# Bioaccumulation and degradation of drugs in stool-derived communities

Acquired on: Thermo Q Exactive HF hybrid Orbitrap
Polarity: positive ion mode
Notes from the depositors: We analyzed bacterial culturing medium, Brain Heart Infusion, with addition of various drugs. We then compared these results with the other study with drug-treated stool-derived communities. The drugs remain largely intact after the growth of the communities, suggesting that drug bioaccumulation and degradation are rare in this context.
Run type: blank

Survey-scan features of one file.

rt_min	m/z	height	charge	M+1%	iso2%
2.88	301.1413	4.1e4	-	-	-
2.88	314.9412	3.6e4	-	-	-
2.88	236.9984	1.8e5	-	-	-
2.88	274.1874	1.1e5	-	-	-
2.88	60.0579	8.2e4	-	-	-
2.88	214.1104	7.0e4	-	-	-
2.88	242.8731	6.7e4	-	-	-
2.88	297.9676	5.3e4	-	-	-
2.88	246.1812	5.3e4	-	-	-
2.88	228.9908	4.5e4	-	-	-
2.88	115.1233	4.4e4	-	-	-
2.88	106.0866	4.3e4	-	-	-
2.88	446.2434	4.2e4	-	-	-
2.88	283.8763	4.0e4	-	-	-
2.88	219.1572	3.5e4	-	-	-
2.88	196.1873	3.3e4	-	-	-
2.88	229.9066	2.9e4	-	-	-
2.88	209.1535	2.4e4	-	-	-
2.88	118.4468	2.4e4	-	-	-
2.89	164.9301	2.3e5	-	-	-
2.89	261.9176	2.3e5	-	-	-
2.89	690.3417	1.7e5	3	80	-
2.89	214.0295	1.0e5	-	-	-
2.89	192.1020	5.2e4	-	-	-
2.89	168.9196	4.9e4	-	-	-
2.89	242.9828	4.5e4	-	-	-
2.89	165.1134	3.9e4	-	-	-
2.89	179.1279	3.5e4	-	-	-
2.89	121.0690	3.3e4	-	-	-
2.90	178.0087	1.2e5	-	-	-
2.90	158.9221	7.4e4	-	-	-
2.90	188.1283	5.4e4	-	-	-
2.90	307.9230	5.3e4	-	-	-
2.90	100.0396	4.7e4	-	-	-
2.90	153.1023	4.7e4	-	-	-
2.90	88.0220	4.2e4	-	-	-
2.90	140.1072	4.0e4	-	-	-
2.90	61.0483	3.8e4	-	-	-
2.90	157.0972	3.7e4	-	-	-
2.90	182.9902	3.6e4	-	-	-
2.90	227.1389	3.6e4	-	-	-
2.90	190.9793	3.5e4	-	-	-
2.90	112.0396	2.7e4	-	-	-
2.90	134.0449	6.9e5	-	-	-
2.90	110.0716	3.8e5	-	-	-
2.90	178.0587	1.4e5	-	-	-
2.90	132.1081	9.8e4	-	-	-
2.90	220.8910	8.9e4	-	-	-
2.90	132.0972	8.3e4	-	-	-
2.90	285.9411	6.7e4	-	-	-
2.90	646.6611	6.0e4	-	-	-
2.90	263.9180	5.7e4	-	-	-
2.90	116.0344	3.6e4	-	-	-
2.91	262.9070	3.7e5	-	-	-
2.91	193.9302	1.7e5	-	-	-
2.91	340.8499	9.1e4	-	-	-
2.91	382.8658	6.9e4	-	-	-
2.91	354.9156	6.1e4	-	-	-
2.91	278.8812	4.4e4	-	-	-
2.91	138.0551	3.8e4	-	-	-
2.91	164.0706	2.8e4	-	-	-
2.92	234.9566	4.8e5	-	-	-
2.92	240.9251	3.0e5	-	-	-
2.92	332.9337	2.4e5	-	-	-
2.92	313.8890	2.3e5	-	-	-
2.92	77.0395	1.7e5	-	-	-
2.92	389.8840	1.5e5	-	-	-
2.92	392.8213	1.5e5	-	-	-
2.92	196.1799	1.1e5	-	-	-
2.92	360.8839	9.9e4	-	-	-
2.92	88.0397	8.6e4	-	-	-
2.92	211.9407	7.7e4	-	-	-
2.92	458.8606	6.9e4	-	-	-
2.92	112.0508	6.4e4	-	-	-
2.92	157.1345	6.3e4	-	-	-
2.92	218.9842	5.0e4	-	-	-
2.92	277.1033	4.5e4	-	-	-
2.92	291.9069	5.7e5	-	-	-
2.92	370.8395	2.9e5	-	-	-
2.92	214.1017	2.3e5	-	-	-
2.92	411.8660	2.2e5	-	-	-
2.92	348.8574	2.0e5	-	-	-
2.92	490.7987	1.5e5	-	-	-
2.92	272.8626	9.9e4	-	-	-
2.92	268.1036	9.7e4	-	-	-
2.92	338.9020	9.4e4	-	-	-
2.92	293.9076	8.5e4	-	-	-
2.92	178.0711	7.3e4	-	-	-
2.92	443.8031	5.7e4	-	-	-
2.92	228.0688	5.6e4	-	-	-
2.92	184.0606	5.1e4	-	-	-
2.92	310.2224	4.6e4	-	-	-
2.92	289.9114	4.3e4	-	-	-
2.93	233.1246	1.4e5	-	-	-
2.93	174.0874	1.2e5	-	-	-
2.93	227.1138	9.6e4	-	-	-
2.93	215.0164	9.3e4	-	-	-
2.93	226.0823	9.2e4	-	-	-
2.93	318.1299	8.4e4	-	-	-
2.93	139.0503	8.1e4	-	-	-
2.93	214.0742	8.1e4	-	-	-
2.93	364.0653	8.0e4	-	-	-
2.93	238.9523	6.3e4	-	-	-
2.93	167.1179	5.1e4	-	-	-
2.93	167.0816	4.8e4	-	-	-
2.93	198.0763	4.4e4	-	-	-
2.93	462.1466	4.1e4	-	-	-
2.93	171.1381	4.1e4	-	-	-
2.93	145.1224	4.0e4	-	-	-
2.93	315.8894	3.3e4	-	-	-
2.94	197.1011	1.4e5	-	-	-
2.94	295.0780	1.1e5	-	-	-
2.94	77.1094	8.7e4	-	-	-
2.94	132.0753	7.6e4	-	-	-
2.94	124.0971	4.0e4	-	-	-
2.94	153.0910	3.8e4	-	-	-
2.94	119.0849	3.6e4	-	-	-
2.94	302.1218	6.3e5	-	-	-
2.94	169.0946	2.0e5	-	-	-
2.94	203.1389	1.7e5	-	-	-
2.94	334.0592	1.5e5	-	-	-
2.94	134.1062	6.7e4	-	-	-
2.94	151.0354	4.5e4	-	-	-
2.95	180.1504	8.5e5	-	-	-
2.95	165.1365	3.9e5	-	-	-
2.95	137.1416	3.8e5	-	-	-
2.95	405.0362	1.5e5	-	-	-
2.95	142.0041	6.5e4	-	-	-
2.96	307.0594	3.1e5	-	-	-
2.96	297.1038	2.4e5	-	-	-
2.96	176.1160	2.0e5	-	-	-
2.96	275.1221	1.9e5	-	-	-
2.96	329.0413	1.6e5	-	-	-
2.96	395.0812	1.5e5	-	-	-
2.96	179.1434	6.0e4	-	-	-
2.97	137.1526	7.8e5	-	-	-
2.97	90.1189	5.5e5	-	-	-
2.97	156.1605	5.3e5	-	-	-
2.97	137.1303	4.8e5	-	-	-
2.97	255.0880	3.5e5	-	-	-
2.97	199.1271	3.4e5	-	-	-
2.97	257.2338	2.9e5	-	-	-
2.97	461.2152	1.9e5	-	-	-
2.97	214.1488	1.8e5	-	-	-
2.97	198.1767	1.8e5	-	-	-
2.97	132.1297	7.7e4	-	-	-
2.97	142.9966	6.4e4	-	-	-
2.97	118.4460	4.7e4	-	-	-
2.97	84.0812	7.8e5	-	-	-
2.97	246.1562	6.3e5	-	-	-
2.97	133.0973	5.9e5	-	-	-
2.97	122.1307	2.4e5	-	-	-
2.97	139.1349	1.7e5	-	-	-
2.97	365.2388	1.5e5	-	-	-
2.97	122.1085	1.5e5	-	-	-
2.97	129.1024	1.4e5	-	-	-
2.97	214.1054	1.4e5	-	-	-
2.97	213.0983	1.3e5	-	-	-
2.97	311.0551	1.2e5	-	-	-
2.97	641.8224	1.2e5	2	106	-
2.97	277.0698	1.1e5	-	-	-
2.97	463.2155	9.9e4	-	-	-
2.97	87.0557	5.2e4	-	-	-
2.98	218.1494	3.4e5	-	-	-
2.98	213.2076	3.3e5	-	-	-
2.98	257.0884	3.1e5	-	-	-
2.98	309.0597	2.9e5	-	-	-
2.98	77.0395	2.1e5	-	-	-
2.98	276.1668	1.7e5	-	-	-
2.98	248.1608	1.6e5	-	-	-
2.98	279.0704	1.5e5	-	-	-
2.98	129.1206	1.3e5	-	-	-
2.98	331.0417	1.2e5	-	-	-
2.98	284.1355	1.1e5	-	-	-
2.98	259.0840	9.9e4	-	-	-
2.98	285.1198	8.4e4	-	-	-
2.98	132.1101	5.2e4	-	-	-
2.99	576.3018	6.1e5	2	84	-
2.99	140.9960	2.6e5	-	-	-
2.99	232.1405	2.5e5	-	-	-
2.99	143.9591	2.2e5	-	-	-
2.99	337.1720	2.1e5	-	-	-
2.99	98.5944	1.5e5	-	-	-
2.99	214.0350	1.3e5	-	-	-
2.99	107.1076	9.8e4	-	-	-
2.99	131.1180	5.6e4	-	-	-
2.99	139.9880	6.5e5	-	-	-
2.99	236.9570	4.1e5	-	-	-
2.99	304.1616	2.8e5	-	-	-
2.99	141.9834	2.2e5	-	-	-
2.99	276.1555	1.9e5	-	-	-
2.99	142.9913	1.7e5	-	-	-
2.99	243.1090	1.6e5	-	-	-
2.99	238.9524	1.6e5	-	-	-
2.99	161.9696	1.1e5	-	-	-
2.99	226.0122	1.1e5	-	-	-
2.99	160.9856	9.8e4	-	-	-
2.99	208.6527	9.2e4	-	-	-
2.99	188.9786	9.0e4	-	-	-
2.99	330.9159	7.9e4	-	-	-
2.99	334.9343	5.9e4	-	-	-
2.99	222.6557	5.8e4	-	-	-
2.99	125.9725	5.6e4	-	-	-
3.00	238.9073	8.4e4	-	-	-
3.00	293.9074	8.4e4	-	-	-
3.00	338.8477	8.3e4	-	-	-
3.00	145.9546	8.3e4	-	-	-
3.00	332.9167	6.5e4	-	-	-
3.00	271.1040	5.0e4	-	-	-
3.00	104.0532	3.8e4	-	-	-
3.00	184.1332	3.5e4	-	-	-
3.01	214.0324	1.9e5	-	-	-
3.01	263.9180	1.3e5	-	-	-
3.01	196.1591	1.2e5	-	-	-
3.01	327.6823	7.6e4	-	-	-
3.01	141.0660	4.8e4	-	-	-
3.01	315.8897	4.8e4	-	-	-
3.01	245.2336	4.7e4	-	-	-
3.01	357.8765	4.6e4	-	-	-
3.01	221.1535	4.5e4	-	-	-
3.01	162.9811	4.4e4	-	-	-
3.01	158.0965	3.9e4	-	-	-
3.01	109.0691	3.1e4	-	-	-
3.01	142.9481	3.7e5	-	-	-
3.01	333.1770	1.3e5	-	-	-
3.01	134.0449	6.6e4	-	-	-
3.01	265.9134	6.5e4	-	-	-
3.01	262.9070	5.9e4	-	-	-
3.01	132.1311	5.7e4	-	-	-
3.01	304.2481	5.5e4	-	-	-
3.01	211.9464	4.7e4	-	-	-
3.02	507.2660	3.9e5	2	50	-
3.02	204.1344	2.0e5	-	-	-
3.02	303.1778	1.7e5	-	-	-
3.02	262.1399	1.7e5	-	-	-
3.02	262.1511	1.2e5	-	-	-
3.02	205.1184	8.6e4	-	-	-
3.02	201.9759	7.1e4	-	-	-
3.02	277.1396	6.8e4	-	-	-
3.02	275.1716	6.7e4	-	-	-
3.02	227.2231	6.6e4	-	-	-
3.02	157.0972	5.6e4	-	-	-
3.02	377.1307	5.5e4	-	-	-
3.02	156.1020	5.1e4	-	-	-
3.02	231.2180	4.3e4	-	-	-
3.02	207.1590	3.6e4	-	-	-
3.02	183.1492	2.8e4	-	-	-
3.03	290.1460	1.5e5	-	-	-
3.03	261.1559	1.2e5	-	-	-
3.03	404.2140	8.8e4	-	-	-
3.03	289.1620	7.2e4	-	-	-
3.03	591.2936	6.5e4	-	-	-
3.03	397.2561	6.3e4	-	-	-
3.03	536.1651	4.9e4	-	-	-
3.03	163.0945	3.9e4	-	-	-
3.03	151.0868	3.9e4	-	-	-
3.03	215.1180	3.8e4	-	-	-
3.03	234.1448	1.8e5	-	-	-
3.03	218.1864	1.3e5	-	-	-
3.03	338.5129	1.2e5	-	-	-
3.03	259.1709	1.1e5	-	-	-
3.03	223.0749	1.1e5	-	-	-
3.03	164.9301	1.0e5	-	-	-
3.03	374.2760	3.7e4	-	-	-
3.03	188.1071	3.3e4	-	-	-
3.03	211.0618	3.3e4	-	-	-
3.03	97.0651	3.1e4	-	-	-
3.03	153.0912	3.1e4	-	-	-
3.03	135.0804	3.1e4	-	-	-
3.04	104.0709	9.2e5	1	6	-
3.04	309.1657	2.5e5	-	-	-
3.04	517.3345	8.8e4	-	-	-
3.04	132.0742	7.6e4	-	-	-
3.04	390.1982	5.4e4	-	-	-
3.04	186.0163	4.2e4	-	-	-
3.04	151.0617	3.9e4	-	-	-
3.04	494.8115	3.9e4	-	-	-
3.04	238.1653	3.7e4	-	-	-
3.04	107.9671	3.6e4	-	-	-
3.04	196.2229	3.5e4	-	-	-
3.04	232.1141	3.2e4	-	-	-
3.04	228.1051	3.1e4	-	-	-
3.04	79.0088	3.1e4	-	-	-
3.05	129.1388	3.6e5	-	-	-
3.05	112.1123	1.7e5	-	-	-
3.05	181.9883	1.5e5	-	-	-
3.05	132.1079	1.2e5	-	-	-
3.05	291.9071	8.9e4	-	-	-
3.05	147.1623	5.6e4	-	-	-
3.05	293.1357	4.2e4	-	-	-
3.05	218.9843	3.6e4	-	-	-
3.06	316.1876	6.0e5	2	36	-
3.06	259.6274	1.3e5	-	-	-
3.06	196.1801	1.1e5	-	-	-
3.06	349.1721	9.4e4	-	-	-
3.06	485.9734	6.9e4	-	-	-
3.06	60.0580	6.7e4	-	-	-
3.06	192.1020	5.6e4	-	-	-
3.06	109.1015	5.1e4	-	-	-
3.06	373.1774	5.0e4	-	-	-
3.06	153.0659	5.0e4	-	-	-
3.06	178.1076	4.1e4	-	-	-
3.06	98.0716	3.9e4	-	-	-
3.06	88.0220	3.7e4	-	-	-
3.06	312.1779	1.2e5	-	-	-
3.06	156.5926	5.8e4	-	-	-
3.06	165.1024	4.1e4	-	-	-
3.06	137.1073	3.1e4	-	-	-
3.07	284.1718	8.0e5	1	17	-
3.07	102.1281	8.0e5	-	-	-
3.07	491.7876	9.1e4	-	-	-
3.07	174.0874	6.0e4	-	-	-
3.07	196.1833	4.8e4	-	-	-
3.07	515.2633	4.7e4	-	-	-
3.07	340.7197	4.1e4	-	-	-
3.07	201.6323	4.0e4	-	-	-
3.08	142.9387	1.8e5	-	-	-
3.08	380.2170	1.4e5	-	-	-
3.08	215.0164	1.3e5	-	-	-
3.08	313.8795	6.0e4	-	-	-
3.08	188.1282	6.0e4	-	-	-
3.08	80.1315	4.8e4	-	-	-
3.08	167.0816	4.7e4	-	-	-
3.08	213.1235	4.5e4	-	-	-
3.08	462.1468	3.6e4	-	-	-
3.08	86.1113	2.9e4	-	-	-
3.08	234.9473	2.5e5	-	-	-
3.08	214.0702	1.3e5	-	-	-
3.08	226.0824	9.6e4	-	-	-
3.08	261.9082	8.1e4	-	-	-
3.08	214.1122	7.1e4	-	-	-
3.08	346.2450	6.1e4	-	-	-
3.08	140.9619	5.7e4	-	-	-
3.08	291.8978	5.3e4	-	-	-
3.08	202.6347	4.6e4	-	-	-
3.08	187.6291	4.5e4	-	-	-
3.08	98.0967	3.7e4	-	-	-
3.08	252.1809	3.6e4	-	-	-
3.09	303.2141	3.5e5	-	-	-
3.09	214.1054	1.4e5	-	-	-
3.09	152.1106	7.9e4	-	-	-
3.09	312.6538	7.6e4	-	-	-
3.09	112.0509	5.4e4	-	-	-
3.09	223.0967	4.7e4	-	-	-
3.09	163.1710	4.4e4	-	-	-
3.09	229.1548	4.0e4	-	-	-
3.10	166.1138	1.6e5	-	-	-
3.10	322.1749	1.1e5	-	-	-
3.10	214.1088	1.1e5	-	-	-
3.10	128.0195	9.2e4	-	-	-
3.10	132.1120	4.4e4	-	-	-
3.10	177.1121	3.9e4	-	-	-
3.10	179.1279	3.3e4	-	-	-
3.10	198.2360	3.2e4	-	-	-
3.11	275.2079	3.3e5	1	14	-
3.11	266.6581	1.1e5	-	-	-
3.11	153.0329	7.6e4	-	-	-
3.11	308.2181	7.2e4	-	-	-
3.11	170.1176	5.3e4	-	-	-
3.11	532.3078	4.4e4	-	-	-
3.11	140.0707	4.1e4	-	-	-
3.11	291.3085	3.7e4	-	-	-
3.11	151.0354	4.7e5	-	-	-
3.11	110.0091	1.0e5	-	-	-
3.11	296.9657	7.9e4	-	-	-
3.11	357.6936	6.5e4	-	-	-
3.11	293.1958	6.3e4	-	-	-
3.11	239.9355	5.9e4	-	-	-
3.11	332.8606	4.3e4	-	-	-
3.11	140.1071	3.7e4	-	-	-
3.11	122.0602	3.3e4	-	-	-
3.12	220.6401	1.0e5	-	-	-
3.12	380.8873	7.3e4	-	-	-
3.12	206.6372	5.6e4	-	-	-
3.12	330.0086	5.6e4	-	-	-
3.12	169.0460	5.6e4	-	-	-
3.12	139.0503	5.1e4	-	-	-
3.12	392.8842	4.8e4	-	-	-
3.12	195.1129	3.4e4	-	-	-
3.12	82.0656	3.4e4	-	-	-
3.13	339.8605	5.8e4	-	-	-
3.13	157.9739	5.1e4	-	-	-
3.13	174.1278	4.7e4	-	-	-
3.13	188.1071	4.4e4	-	-	-
3.13	287.8889	2.0e5	-	-	-
3.13	444.2643	1.4e5	2	50	-
3.13	132.1068	7.8e4	-	-	-
3.13	216.1584	7.5e4	-	-	-
3.13	152.0360	6.3e4	-	-	-
3.13	160.1809	5.7e4	-	-	-
3.13	191.1278	3.9e4	-	-	-
3.14	380.2350	4.2e5	2	58	-
3.14	318.8870	4.2e4	-	-	-
3.14	326.9202	4.1e4	-	-	-
3.15	426.2231	9.1e5	2	52	-
3.15	159.9693	5.9e5	-	-	-
3.15	284.4845	3.7e5	3	41	-
3.15	328.9156	2.4e5	-	-	-
3.15	214.0324	1.9e5	-	-	-
3.15	198.1768	1.3e5	-	-	-
